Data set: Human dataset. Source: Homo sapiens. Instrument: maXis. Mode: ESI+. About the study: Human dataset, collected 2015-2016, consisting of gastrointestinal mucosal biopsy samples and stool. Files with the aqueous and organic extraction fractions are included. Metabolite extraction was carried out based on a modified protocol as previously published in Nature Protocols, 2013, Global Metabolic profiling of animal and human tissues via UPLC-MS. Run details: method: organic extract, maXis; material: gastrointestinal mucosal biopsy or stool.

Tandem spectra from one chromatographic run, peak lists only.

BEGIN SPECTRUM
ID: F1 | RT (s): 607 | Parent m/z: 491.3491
质荷比,相对强度 %
489.2559,12
442.9860,9
415.3461,9
397.3084,9
381.3036,9
332.2635,9
327.2858,11
295.8820,9
276.9517,11
273.0818,9
233.1703,9
225.1275,9
221.0748,9
184.0744,9
183.9637,10
179.1401,11
171.0316,9
169.0260,100
153.1611,9
151.1065,9
151.0137,11
137.1362,10
115.0059,10
114.0061,10
112.9991,45
96.0975,11
95.0850,10
83.9070,10
END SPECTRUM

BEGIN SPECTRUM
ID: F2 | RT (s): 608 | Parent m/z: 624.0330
质荷比,相对强度 %
624.0322,2
622.0290,100
558.0153,5
540.0055,12
477.9901,6
475.9935,4
455.9850,3
415.9713,2
393.9698,4
END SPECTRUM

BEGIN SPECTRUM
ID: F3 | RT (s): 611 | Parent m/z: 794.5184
质荷比,相对强度 %
794.5162,24
757.5400,3
738.4609,2
737.4521,11
736.4490,24
735.4459,51
614.4669,5
613.4658,17
612.4563,49
611.4541,91
317.2056,2
277.2098,3
186.0729,4
185.0741,10
184.0706,100
146.9785,11
124.9968,3
END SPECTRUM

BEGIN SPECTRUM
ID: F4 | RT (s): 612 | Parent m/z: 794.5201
质荷比,相对强度 %
794.5179,25
780.5355,2
737.4510,5
736.4474,30
735.4465,57
614.4637,3
613.4672,13
612.4595,44
611.4559,100
606.5400,3
479.2107,3
339.2830,3
317.2048,2
187.0805,2
186.0751,4
185.0725,9
184.0708,77
179.1367,3
146.9790,8
124.9971,2
END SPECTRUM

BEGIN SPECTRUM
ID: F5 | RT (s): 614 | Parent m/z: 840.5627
质荷比,相对强度 %
840.5528,13
837.6630,10
798.4867,5
783.4673,4
782.4894,12
781.4966,14
779.4739,5
691.3795,4
659.6013,5
658.5034,10
657.5641,5
657.4954,17
656.5737,5
656.4764,8
655.5573,9
655.4743,10
653.4679,4
579.5336,5
305.9738,5
289.9753,5
227.1223,4
224.2137,5
195.1013,4
186.0791,6
185.0747,8
184.0711,100
146.9805,10
104.1040,4
END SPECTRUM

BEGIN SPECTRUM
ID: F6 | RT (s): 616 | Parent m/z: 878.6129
质荷比,相对强度 %
860.6010,9
700.5673,3
699.5581,6
698.5507,11
555.5087,4
537.5009,32
536.4976,62
521.5023,5
520.5002,16
519.4913,17
518.4901,51
507.4888,9
506.4870,13
506.3448,4
314.2663,4
305.9763,4
283.2768,5
282.2775,20
272.2532,10
266.2695,4
265.3054,5
265.2704,12
264.2662,100
254.2498,4
253.2716,3
252.2672,12
247.2444,4
184.0701,41
END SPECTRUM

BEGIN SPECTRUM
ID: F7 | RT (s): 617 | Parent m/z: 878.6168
质荷比,相对强度 %
860.5968,8
698.5519,12
603.5406,5
538.5076,6
537.5062,19
536.5012,46
520.5103,17
519.4947,24
518.4907,56
507.4938,6
506.4912,22
479.3220,6
305.9796,6
283.2825,9
282.2812,14
273.2634,5
272.2615,14
265.2708,24
264.2678,100
254.2545,9
253.2724,7
252.2666,27
247.2405,11
185.0768,5
184.0721,54
145.0496,6
125.0005,5
121.0989,6
END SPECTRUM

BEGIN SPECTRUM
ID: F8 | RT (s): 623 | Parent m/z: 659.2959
质荷比,相对强度 %
659.2964,100
522.2938,3
519.3044,3
465.9160,4
458.2463,4
427.1643,3
425.1865,3
367.2736,3
362.2561,3
349.3264,3
349.2596,3
338.1823,3
335.2388,3
333.7919,3
307.2154,3
302.6752,3
297.1264,3
274.0791,3
261.2070,3
239.1141,3
219.0933,3
187.0725,3
184.0635,5
168.0643,3
127.0577,3
121.0298,4
115.0333,3
107.0435,3
END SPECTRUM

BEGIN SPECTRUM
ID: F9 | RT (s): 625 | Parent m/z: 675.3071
质荷比,相对强度 %
675.3055,100
673.4817,9
665.8739,6
643.2856,9
632.5459,6
502.3417,6
486.1755,6
456.1621,6
364.2450,9
347.2871,6
339.2857,7
313.2735,7
312.7310,6
304.1125,7
289.1908,6
282.2639,7
264.2622,11
254.9799,6
253.2467,7
227.0818,9
184.0980,7
184.0703,30
129.0515,6
121.0984,6
115.0766,6
109.1003,7
93.0668,6
84.0350,6
END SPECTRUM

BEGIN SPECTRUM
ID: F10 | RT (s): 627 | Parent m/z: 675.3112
质荷比,相对强度 %
675.3127,100
673.4127,7
643.2858,12
619.2537,10
614.3461,6
564.0903,8
518.8862,7
503.0882,7
382.2793,7
375.4389,7
338.1884,8
313.2767,8
311.2520,7
266.9976,7
263.1980,8
249.2534,7
236.2350,10
207.1286,7
205.1166,7
199.1454,6
191.0689,8
184.0721,35
183.1301,6
169.0319,9
157.0913,9
138.0491,7
133.0620,9
124.9950,7
END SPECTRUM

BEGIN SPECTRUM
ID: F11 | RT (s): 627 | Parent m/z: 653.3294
质荷比,相对强度 %
653.3282,100
597.2855,16
593.5467,13
506.4286,14
461.4280,14
375.3080,14
371.2219,13
367.1969,15
366.1457,14
327.2256,13
323.2072,14
296.1943,13
293.1336,16
284.2950,16
265.2692,14
246.9959,14
229.1340,15
218.0922,14
202.0084,13
196.0105,14
184.0701,40
179.0402,14
173.0483,13
138.1332,16
138.0538,15
121.0249,13
119.0908,13
118.0800,13
END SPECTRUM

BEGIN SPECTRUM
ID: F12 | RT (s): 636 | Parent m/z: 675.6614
质荷比,相对强度 %
339.3383,26
338.3344,100
322.3125,6
321.3077,25
304.3002,3
303.2974,13
268.2569,3
240.2258,4
226.2095,3
212.1949,4
184.1652,4
184.0696,3
181.1521,3
170.1487,3
167.1389,3
163.1450,5
149.1284,7
142.1198,5
135.1136,11
128.1035,7
123.1148,4
121.0988,5
114.0886,4
111.1143,5
111.0770,3
109.0989,6
107.0820,3
100.0729,3
END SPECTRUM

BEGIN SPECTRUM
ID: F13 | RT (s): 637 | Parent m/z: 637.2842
质荷比,相对强度 %
637.2828,100
635.5170,5
582.2300,11
581.2236,17
454.4198,7
453.4129,15
450.1369,6
449.1354,22
432.9107,5
402.0814,5
393.0865,10
370.1921,6
339.3346,6
333.1386,5
301.1301,18
275.8531,5
271.1982,7
243.1655,9
241.1804,6
230.0627,7
187.1476,6
184.1093,6
184.0670,48
167.0314,6
151.0141,7
133.0958,6
119.0811,7
109.1001,5
END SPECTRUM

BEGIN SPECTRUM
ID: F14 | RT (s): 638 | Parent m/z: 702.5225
质荷比,相对强度 %
684.5074,4
661.2698,4
660.2711,7
659.2680,15
563.5250,3
522.4702,5
504.4580,4
365.2572,3
364.2481,4
340.2838,4
339.2780,20
337.2597,6
313.2655,4
308.2838,3
279.2551,3
266.2760,3
264.2600,3
257.2349,4
251.2417,3
250.2442,6
186.0699,4
185.0712,9
184.0675,100
163.1479,3
151.0727,2
102.9106,2
79.9555,3
45.0141,3
END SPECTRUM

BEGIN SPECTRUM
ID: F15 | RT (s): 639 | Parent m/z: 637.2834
质荷比,相对强度 %
637.2851,100
583.2351,4
582.2208,7
581.2208,15
545.5330,3
454.4199,5
453.4152,11
450.1378,8
449.1333,28
393.0726,5
369.1699,5
339.2390,3
301.1341,5
295.0920,6
272.2055,3
264.2577,9
239.0640,3
239.0374,3
205.0864,3
185.0749,5
184.0683,41
183.8583,3
151.1458,3
147.1124,4
125.0000,3
121.0965,4
111.0779,3
79.9234,3
END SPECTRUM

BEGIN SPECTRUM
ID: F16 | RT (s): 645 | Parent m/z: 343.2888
质荷比,相对强度 %
266.2822,2
265.2740,18
264.2713,62
256.2674,5
243.9606,3
238.0237,3
227.7859,2
222.2281,7
217.1167,2
189.9474,2
185.0772,12
184.0750,100
177.0303,3
169.0090,2
166.0630,6
156.9794,2
155.8731,2
151.1446,2
148.9289,2
125.0019,17
121.1123,3
107.0832,5
98.9825,5
96.0820,4
95.0859,2
93.0691,3
88.0324,2
87.0998,2
END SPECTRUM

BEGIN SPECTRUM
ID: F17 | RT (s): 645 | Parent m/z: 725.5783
质荷比,相对强度 %
725.5773,39
669.5061,2
668.5079,8
667.5060,32
666.5029,71
544.5148,6
543.5093,38
542.5062,100
521.5289,3
520.5214,4
502.5118,6
280.2677,2
184.0775,5
146.9858,34
END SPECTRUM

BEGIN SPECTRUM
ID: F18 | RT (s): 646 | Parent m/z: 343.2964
质荷比,相对强度 %
322.9198,2
266.2822,4
265.2823,14
264.2769,77
256.2747,3
214.0452,2
198.2257,2
185.0818,7
184.0785,100
167.0708,3
166.0667,5
125.0026,28
123.0852,2
104.1073,4
98.9868,5
96.0827,2
95.0700,3
54.9361,3
END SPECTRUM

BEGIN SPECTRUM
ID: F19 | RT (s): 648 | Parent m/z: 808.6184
质荷比,相对强度 %
808.6163,42
751.5522,7
750.5432,10
749.5449,22
747.5024,3
665.5302,3
627.5508,5
626.5460,13
625.5432,35
624.5784,3
620.5508,3
605.5744,5
603.5585,14
529.2440,3
523.2856,3
522.2874,3
521.2879,4
508.4173,3
465.2618,4
341.3184,4
284.0088,3
267.0039,3
258.0169,3
184.0813,100
149.1382,5
147.9922,3
146.9876,43
123.1219,4
END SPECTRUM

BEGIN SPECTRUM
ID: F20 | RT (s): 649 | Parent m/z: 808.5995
质荷比,相对强度 %
808.6007,29
806.5828,2
778.8519,2
751.5329,6
750.5304,10
749.5233,18
692.4167,3
627.5386,6
626.6060,3
626.5311,13
625.5294,24
623.5087,3
605.5646,2
604.5507,7
603.5455,13
523.2656,4
522.2731,3
521.2752,7
455.7131,2
286.0101,2
285.0095,4
284.0024,4
267.0048,4
240.0000,3
185.0781,2
184.0777,100
146.9849,33
139.1159,3
END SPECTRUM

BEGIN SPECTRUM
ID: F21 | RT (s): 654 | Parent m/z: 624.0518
质荷比,相对强度 %
624.0548,2
622.0481,100
558.0328,6
541.0249,3
540.0225,14
478.0027,7
476.0078,5
456.0005,3
415.9868,3
413.9889,3
393.9837,3
331.9645,2
END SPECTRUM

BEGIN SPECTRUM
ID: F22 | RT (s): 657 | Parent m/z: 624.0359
质荷比,相对强度 %
624.0347,4
622.0320,100
558.0186,5
540.0076,17
477.9893,6
475.9946,4
455.9890,4
415.9731,3
413.9767,3
393.9717,3
331.9545,2
END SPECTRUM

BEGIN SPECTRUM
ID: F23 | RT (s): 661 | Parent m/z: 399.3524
质荷比,相对强度 %
335.8220,11
330.0535,10
311.9599,9
293.7999,10
290.1046,9
264.2710,16
262.2537,9
225.0704,9
206.0489,9
188.0185,9
187.0064,9
185.0741,13
184.0743,100
180.0345,13
174.9842,11
172.1402,10
166.0634,13
161.0176,9
160.1234,9
136.1201,9
133.9741,10
125.9619,9
125.0004,33
123.1203,9
121.9848,9
117.9606,17
115.9640,18
109.1000,13
END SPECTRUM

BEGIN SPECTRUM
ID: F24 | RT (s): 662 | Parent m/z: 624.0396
质荷比,相对强度 %
624.0376,3
622.0359,100
558.0240,5
541.0154,3
540.0109,14
477.9947,5
475.9999,5
455.9910,3
415.9767,3
393.9748,3
331.9580,2
END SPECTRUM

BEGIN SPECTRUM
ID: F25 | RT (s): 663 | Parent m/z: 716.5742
质荷比,相对强度 %
698.5638,4
537.5118,7
536.5110,18
521.5162,3
520.5158,4
519.5032,7
518.4986,22
507.5010,3
506.5002,14
339.2933,4
327.2888,2
296.2594,2
283.2877,4
282.2823,11
272.2626,5
266.2819,4
265.2748,20
264.2719,100
254.2472,2
253.2747,6
252.2719,20
184.0753,50
135.1178,2
125.0019,2
END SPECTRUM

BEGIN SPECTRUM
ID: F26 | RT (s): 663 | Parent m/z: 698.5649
质荷比,相对强度 %
695.4504,3
622.0281,3
537.5093,3
462.7887,3
459.7877,3
414.4536,3
409.3020,3
356.2640,4
339.2946,15
337.2787,7
333.2041,3
282.2817,3
267.1629,3
265.2719,3
264.3276,4
264.2708,14
255.0767,4
254.1885,5
247.2442,4
241.0831,3
203.0201,3
184.0759,100
168.1093,3
145.1001,4
125.0205,3
125.0023,3
121.1021,4
108.9045,3
END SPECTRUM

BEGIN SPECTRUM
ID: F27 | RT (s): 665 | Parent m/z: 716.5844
质荷比,相对强度 %
699.5781,4
698.5714,7
537.5207,8
536.5178,18
521.5207,3
520.5172,6
519.5084,12
518.5060,26
507.5074,3
506.5045,8
282.2861,12
272.2644,6
266.2831,4
265.2782,23
264.2749,100
254.2539,2
253.2763,5
252.2750,23
247.2485,3
184.0778,18
END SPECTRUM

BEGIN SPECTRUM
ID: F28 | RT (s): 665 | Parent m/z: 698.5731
质荷比,相对强度 %
622.0462,9
519.5096,6
518.4916,8
503.5114,5
491.3729,5
389.9913,5
361.2114,5
354.2099,7
337.2812,10
328.2516,7
315.0794,6
311.2697,5
267.2960,5
265.2819,12
264.2742,29
263.2684,5
254.2960,5
253.2758,7
239.2376,6
221.2376,6
220.0681,5
210.0843,6
204.0462,5
184.0787,100
183.8419,6
177.0756,5
125.0055,8
93.0727,5
END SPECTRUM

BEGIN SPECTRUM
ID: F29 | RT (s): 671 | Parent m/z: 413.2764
质荷比,相对强度 %
413.2744,100
407.1013,8
302.1514,10
301.1460,55
271.1737,8
265.1680,9
264.2716,13
257.1629,8
254.9237,8
235.9832,9
227.1480,8
225.9871,8
214.2592,9
194.1984,10
190.0216,8
189.0195,34
188.0211,8
184.0776,24
173.0148,8
172.9939,8
171.0100,11
153.0210,8
150.1418,8
142.9878,7
125.9972,8
125.0042,9
123.9992,8
93.0725,8
END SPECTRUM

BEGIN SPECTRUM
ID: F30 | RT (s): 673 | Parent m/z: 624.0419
质荷比,相对强度 %
624.0385,3
622.0372,100
558.0238,5
541.0168,2
540.0129,15
477.9946,7
475.9989,4
455.9938,3
415.9768,2
413.9812,3
393.9747,4
331.9565,2
END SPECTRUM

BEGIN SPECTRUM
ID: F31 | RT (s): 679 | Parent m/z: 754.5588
质荷比,相对强度 %
754.5578,4
752.5370,6
695.4670,3
694.4661,3
693.4642,9
570.4721,4
569.4691,16
547.4874,6
465.2516,3
337.2806,2
211.2106,2
186.0857,3
185.0827,3
184.0786,100
146.9854,14
125.0022,5
END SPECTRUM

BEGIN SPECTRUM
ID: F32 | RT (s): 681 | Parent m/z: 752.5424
质荷比,相对强度 %
752.5404,10
750.6426,2
749.6158,2
694.4723,3
693.4706,7
570.4763,5
569.4722,15
548.4944,5
547.4865,7
525.3338,2
392.3001,4
363.3006,8
362.2889,2
361.2917,4
360.2732,2
307.3072,2
186.0875,3
185.0821,8
184.0788,100
146.9857,27
140.0776,2
133.1028,2
125.0023,3
121.1031,3
119.0922,2
111.0492,2
109.1026,2
END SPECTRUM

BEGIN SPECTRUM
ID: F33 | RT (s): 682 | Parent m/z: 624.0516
质荷比,相对强度 %
624.0529,2
622.0486,100
558.0329,5
540.0230,15
478.0033,7
476.0084,4
455.9995,5
415.9860,3
413.9877,3
393.9822,4
351.9688,2
331.9635,3
END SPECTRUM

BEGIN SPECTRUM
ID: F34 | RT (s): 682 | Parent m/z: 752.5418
质荷比,相对强度 %
752.5442,11
694.4665,5
693.4650,5
577.5285,4
570.4660,3
569.4728,14
551.5118,3
548.4968,5
547.4838,4
465.2480,2
392.3004,4
363.2984,3
362.2871,3
361.2833,6
337.2868,3
332.3101,2
307.3059,4
263.0116,2
185.0803,7
184.0784,100
177.1678,3
163.1207,3
146.9854,17
137.1405,3
133.1039,3
129.0601,3
109.1060,2
106.1175,3
END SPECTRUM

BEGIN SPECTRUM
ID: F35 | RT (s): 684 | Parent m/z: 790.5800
质荷比,相对强度 %
787.6302,3
647.6003,2
607.5708,7
606.5679,23
605.5662,50
604.5507,4
603.5516,7
352.2947,4
341.3151,5
339.2954,4
265.2600,6
186.0819,3
185.0818,15
184.0782,100
135.1191,3
111.1187,2
END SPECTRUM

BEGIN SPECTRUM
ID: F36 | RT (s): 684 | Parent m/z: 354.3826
质荷比,相对强度 %
354.3824,100
334.2870,3
287.2422,3
285.3056,9
284.3032,34
266.2932,4
265.2758,4
264.2751,16
243.2288,4
231.8342,3
230.1484,3
225.8892,3
200.2059,4
190.1455,4
186.1918,5
186.0833,4
185.0833,4
184.0782,32
173.0781,3
172.1740,4
152.1266,3
148.0887,3
144.1386,3
125.0037,10
123.1180,3
116.1096,5
109.1031,3
102.0930,9
END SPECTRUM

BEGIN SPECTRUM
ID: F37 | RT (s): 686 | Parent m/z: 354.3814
质荷比,相对强度 %
354.3806,100
340.3684,5
336.7840,5
285.3035,13
284.3015,56
279.1498,4
272.9944,5
270.2809,6
266.2854,9
265.2883,5
264.2734,24
257.9127,5
231.1833,4
215.8684,5
211.0591,5
186.0883,4
185.0840,10
184.0775,61
166.0674,4
158.1572,6
128.0044,4
125.0707,4
125.0005,11
124.9485,6
104.1035,5
102.0912,9
98.9854,7
95.0874,5
END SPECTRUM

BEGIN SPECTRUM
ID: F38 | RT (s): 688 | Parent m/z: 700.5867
质荷比,相对强度 %
683.5794,5
682.5761,7
521.5221,7
520.5187,16
504.5232,2
503.5102,3
502.5079,8
490.5100,2
339.2979,4
283.2900,3
282.2854,19
265.2784,18
264.2747,100
256.2673,3
253.2782,2
252.2739,9
184.0772,43
END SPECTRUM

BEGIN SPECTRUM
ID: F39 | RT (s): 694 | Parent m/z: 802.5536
质荷比,相对强度 %
802.5527,16
800.6146,2
744.4848,9
743.4781,17
662.6319,3
661.6307,2
660.6152,3
659.6103,3
621.4998,3
620.4849,11
619.4839,31
605.5708,3
598.5069,5
597.5052,7
487.2295,3
389.3223,4
185.0790,3
184.0773,100
147.9884,2
146.9857,17
135.1195,2
133.1056,2
125.0013,3
END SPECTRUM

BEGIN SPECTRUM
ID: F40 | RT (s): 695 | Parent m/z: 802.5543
质荷比,相对强度 %
802.5568,23
757.5656,2
745.4868,3
744.4871,10
743.4808,27
722.5718,3
662.6345,3
661.6274,6
621.4930,6
620.4886,13
619.4844,41
617.5212,2
603.5448,2
598.5051,3
597.4982,7
487.2311,4
441.2415,3
390.3257,5
389.3123,5
264.2733,2
239.2430,3
185.0811,6
184.0775,100
159.1173,3
147.9870,2
146.9851,25
125.0022,2
56.9909,2
END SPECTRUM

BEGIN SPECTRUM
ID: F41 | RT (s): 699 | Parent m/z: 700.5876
质荷比,相对强度 %
605.5581,3
563.5558,3
562.4985,4
561.5020,5
559.5299,4
522.5381,5
521.5203,3
520.5194,5
504.5161,4
502.5172,5
491.5058,4
364.2660,5
362.2513,3
340.3022,4
339.2942,17
337.2810,12
313.2765,5
282.2841,6
265.2820,7
264.2740,35
256.2650,3
252.2731,9
184.0773,100
166.0648,3
135.1201,5
124.9995,4
118.9688,3
95.0852,6
END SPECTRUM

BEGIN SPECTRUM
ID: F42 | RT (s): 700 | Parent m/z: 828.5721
质荷比,相对强度 %
828.5701,34
771.5023,5
770.4976,13
769.6529,4
769.4975,27
689.6682,4
657.4268,4
647.5108,7
646.5043,27
645.5037,40
629.3471,4
624.5290,7
623.5162,5
613.3566,5
505.3648,6
501.3163,4
500.3199,7
489.3664,7
441.2466,4
385.2850,7
337.2841,6
283.0258,6
216.0671,4
186.0816,4
185.0806,11
184.0777,100
147.9929,4
146.9852,35
END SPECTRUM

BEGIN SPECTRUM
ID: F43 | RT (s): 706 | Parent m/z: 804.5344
质荷比,相对强度 %
804.5331,9
746.4648,4
745.4605,7
622.4749,5
621.4709,11
599.4877,4
185.0724,5
184.0694,100
146.9783,19
124.9972,3
END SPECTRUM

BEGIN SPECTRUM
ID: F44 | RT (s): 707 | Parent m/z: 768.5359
质荷比,相对强度 %
768.5391,10
766.5192,8
710.5040,3
709.4971,4
708.4510,2
707.4473,4
625.4972,3
624.4923,7
584.4609,5
583.4538,7
563.5256,2
562.4771,2
561.4753,5
385.2661,2
185.0715,9
184.0691,100
146.9778,12
124.9956,2
END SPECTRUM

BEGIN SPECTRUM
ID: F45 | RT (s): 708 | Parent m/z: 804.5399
质荷比,相对强度 %
804.5406,11
746.4680,5
745.4661,11
623.4867,2
622.4815,8
621.4752,12
600.4972,2
599.4952,5
185.0728,5
184.0709,100
146.9794,20
124.9977,2
END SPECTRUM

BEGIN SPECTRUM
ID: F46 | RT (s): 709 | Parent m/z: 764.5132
质荷比,相对强度 %
708.4546,6
707.4523,15
625.5021,8
624.4986,34
623.4953,68
584.4619,4
583.4615,14
579.5140,4
578.5109,5
577.5097,8
561.4781,9
385.2641,4
355.2749,4
354.2756,8
313.2676,8
282.2755,4
265.2493,4
239.2326,6
185.0735,10
184.0704,100
159.1151,4
146.9792,19
145.1001,3
135.1121,3
133.0980,3
131.0853,3
119.0826,5
117.0669,5
END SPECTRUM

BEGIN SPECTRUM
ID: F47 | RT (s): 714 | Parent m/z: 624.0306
质荷比,相对强度 %
624.0297,2
622.0272,100
558.0131,6
540.0024,16
477.9868,7
475.9905,3
455.9837,4
415.9702,3
413.9759,2
393.9713,3
331.9530,2
END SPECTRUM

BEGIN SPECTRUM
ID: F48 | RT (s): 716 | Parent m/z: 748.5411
质荷比,相对强度 %
746.6176,2
745.5733,2
608.5251,2
607.5154,3
606.5627,3
605.5594,6
390.2812,5
388.2694,3
362.2851,3
361.2806,16
360.2661,4
359.2644,19
203.1839,2
186.0798,3
185.1344,3
185.0801,10
184.0767,100
175.1498,2
149.1392,2
145.1039,2
133.1056,2
125.0011,4
107.0872,3
105.0722,3
END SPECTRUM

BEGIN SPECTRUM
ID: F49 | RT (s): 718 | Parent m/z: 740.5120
质荷比,相对强度 %
683.4791,5
603.5322,4
601.5055,10
600.4973,49
599.4942,87
598.4980,4
479.3640,4
367.2845,5
361.2681,4
331.2840,4
330.2759,10
314.2726,9
313.2686,37
269.2248,6
239.2338,8
203.1773,10
185.1236,4
185.0715,5
184.0711,100
171.1131,4
163.1430,5
146.9811,4
145.0993,4
143.0823,8
133.0978,5
131.0820,6
124.9981,8
109.0986,4
END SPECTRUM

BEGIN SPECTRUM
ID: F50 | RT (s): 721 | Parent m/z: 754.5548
质荷比,相对强度 %
754.5551,20
697.4798,3
696.4846,11
695.4799,13
694.5333,3
573.4908,3
572.4874,8
571.4819,20
570.5407,5
550.5013,6
549.5013,15
413.2100,2
392.2949,2
337.2799,5
185.0802,5
184.0778,100
146.9848,36
125.0019,3
END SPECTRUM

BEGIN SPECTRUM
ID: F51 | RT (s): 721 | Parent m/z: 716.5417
质荷比,相对强度 %
716.5405,3
578.5338,5
577.5281,18
576.5211,45
575.5184,100
534.3906,3
419.2308,5
379.2875,3
339.2961,7
337.2785,3
313.2779,6
308.3047,3
307.2927,4
306.2869,6
282.2873,5
263.2429,3
239.2413,3
237.2297,6
185.0819,3
184.0782,62
155.0192,2
154.2001,3
151.1521,2
137.1348,3
123.1190,3
121.1035,2
109.1028,5
95.0894,5
END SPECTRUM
